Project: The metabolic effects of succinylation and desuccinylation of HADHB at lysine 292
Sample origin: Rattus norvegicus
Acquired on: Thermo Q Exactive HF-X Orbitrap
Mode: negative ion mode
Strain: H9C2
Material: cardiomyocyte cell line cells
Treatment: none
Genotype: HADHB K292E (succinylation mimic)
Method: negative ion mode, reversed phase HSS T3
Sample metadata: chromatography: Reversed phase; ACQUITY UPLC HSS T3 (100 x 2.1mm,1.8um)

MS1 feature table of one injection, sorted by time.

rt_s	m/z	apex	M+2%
46	112.895	3.7e6	-
46	574.562	3.7e6	-
46	792.425	3.6e6	-
46	288.816	3.5e6	-
46	410.966	3.0e6	-
46	412.963	2.8e6	-
46	355.005	2.5e6	-
46	566.582	2.5e6	-
46	189.988	2.5e6	-
46	662.540	2.4e6	-
46	510.619	2.3e6	-
46	425.710	2.3e6	-
46	508.625	2.3e6	-
46	297.883	2.2e6	-
46	624.589	2.2e6	-
46	808.395	2.1e6	-
46	400.722	2.1e6	-
46	343.901	2.0e6	-
46	572.609	1.9e6	-
46	456.655	1.9e6	-
46	241.921	1.1e6	-
46	448.669	5.3e6	-
46	398.728	5.0e6	-
46	102.055	4.9e6	-
46	87.007	4.8e6	-
46	346.773	4.6e6	-
46	274.792	4.5e6	-
46	506.623	4.4e6	-
46	794.422	4.4e6	-
46	404.732	4.1e6	-
46	508.668	4.1e6	-
46	379.083	4.0e6	-
46	206.001	3.8e6	-
46	334.795	3.7e6	-
46	119.946	3.7e6	-
46	344.777	3.5e6	-
46	516.643	3.4e6	-
46	520.605	3.3e6	-
46	286.819	3.3e6	-
46	402.738	3.3e6	-
46	502.677	3.3e6	-
46	390.709	3.2e6	-
46	404.684	3.2e6	-
46	406.733	3.2e6	-
46	810.397	3.1e6	-
46	498.638	3.1e6	-
46	444.721	2.6e6	-
46	227.983	2.3e6	-
46	168.043	2.3e6	-
46	174.087	2.3e6	-
46	299.879	2.1e6	-
46	154.061	2.1e6	-
46	348.772	2.0e6	-
46	462.690	1.8e6	-
46	355.841	1.5e6	-
46	483.671	1.4e6	-
46	506.715	1.3e6	-
47	466.701	4.8e6	-
47	448.715	4.6e6	-
47	145.013	4.1e6	-
47	114.026	3.9e6	-
47	369.748	3.9e6	-
47	253.003	3.4e6	-
47	556.596	3.3e6	-
47	564.632	2.5e6	-
47	450.711	2.5e6	-
47	622.591	2.0e6	-
47	532.650	1.8e6	-
48	151.062	4.7e6	-
48	386.015	4.4e6	-
48	96.986	3.8e6	-
48	274.986	2.7e6	-
48	180.066	2.7e6	-
48	115.003	2.5e6	-
48	203.020	1.7e6	-
48	388.014	1.5e6	-
48	234.856	1.3e6	-
49	584.621	4.9e6	-
49	414.734	2.5e6	-
49	250.842	1.4e6	-
49	354.802	1.3e6	-
49	137.130	5.3e6	-
49	374.850	3.7e6	-
49	408.766	3.2e6	-
49	238.928	3.2e6	-
49	296.887	2.1e6	-
49	608.678	1.9e6	-
49	318.867	1.8e6	-
49	310.817	1.7e6	-
50	258.931	4.3e6	-
50	258.913	4.0e6	-
50	316.871	3.7e6	-
50	223.019	3.4e6	-
50	372.851	3.0e6	-
50	200.972	2.8e6	-
50	318.887	2.6e6	-
50	204.940	2.5e6	-
50	338.936	2.5e6	-
50	280.978	2.4e6	-
50	490.761	2.4e6	-
50	488.766	2.1e6	-
50	260.976	2.1e6	-
50	430.809	1.9e6	-
50	264.896	1.9e6	-
50	260.910	1.6e6	-
50	206.938	1.4e6	-
50	588.664	1.4e6	-
50	398.894	1.4e6	-
50	456.851	1.2e6	-
50	562.629	1.1e6	-
50	332.863	9.0e5	-
51	171.027	4.5e6	-
51	530.702	2.7e6	-
51	660.549	2.4e6	-
51	374.827	2.2e6	-
51	432.806	2.1e6	-
51	322.856	1.9e6	-
51	551.611	1.6e6	-
51	130.050	1.5e6	-
51	310.799	1.3e6	-
52	498.676	2.6e6	-
52	564.625	2.2e6	-
52	720.505	2.2e6	-
52	428.732	2.2e6	-
52	187.000	1.8e6	-
52	356.824	1.5e6	-
52	296.869	1.1e6	-
52	644.569	3.6e6	-
52	530.650	3.4e6	-
52	820.446	2.4e6	-
52	603.584	2.0e6	-
52	588.656	1.8e6	-
52	615.596	1.7e6	-
52	560.635	1.2e6	-
53	92.934	3.0e6	-
53	497.680	2.5e6	-
53	474.737	2.1e6	-
53	134.046	1.4e6	-
53	266.821	1.1e6	-
54	590.654	1.6e6	-
54	575.599	1.3e6	-
54	566.676	1.3e6	-
54	464.688	1.1e6	-
55	508.625	1.4e6	-
55	505.664	1.2e6	-
55	400.750	1.4e6	-
56	203.020	2.1e6	-
56	355.005	1.9e6	-
56	283.264	1.1e6	-
57	117.018	5.0e6	-
57	140.011	4.2e6	-
57	255.232	4.1e6	-
57	252.490	3.7e6	-
57	179.055	3.6e6	-
57	115.039	3.5e6	-
57	353.009	3.4e6	-
57	242.079	3.1e6	-
57	114.055	3.1e6	-
57	504.945	3.1e6	-
57	171.102	2.9e6	-
57	527.970	2.3e6	-
57	161.044	2.2e6	-
57	79.956	2.2e6	-
57	220.031	2.2e6	-
57	103.039	2.1e6	-
57	410.966	2.0e6	-
57	108.012	1.8e6	-
57	472.966	1.7e6	-
57	214.048	1.7e6	-
57	468.924	1.5e6	-
57	157.086	1.4e6	-
57	129.055	1.4e6	-
57	113.023	1.2e6	-
58	280.035	4.9e6	-
58	126.002	4.0e6	-
58	183.962	3.9e6	-
58	174.087	3.8e6	-
58	218.103	3.7e6	-
58	221.984	3.7e6	-
58	131.082	3.5e6	-
58	158.845	2.9e6	-
58	170.833	2.8e6	-
58	415.007	2.8e6	-
58	154.027	2.0e6	-
58	168.835	1.7e6	-
58	359.882	1.6e6	-
58	217.048	1.5e6	-
58	361.881	1.4e6	-
58	181.037	1.0e6	-
58	363.925	3.6e6	-
58	256.059	3.3e6	-
58	301.925	3.3e6	-
58	166.038	2.8e6	-
58	287.986	2.4e6	-
58	251.989	2.2e6	-
58	174.839	2.1e6	-
58	172.842	2.0e6	-
58	129.018	1.2e6	-
58	245.043	9.5e5	-
58	187.097	9.3e5	-
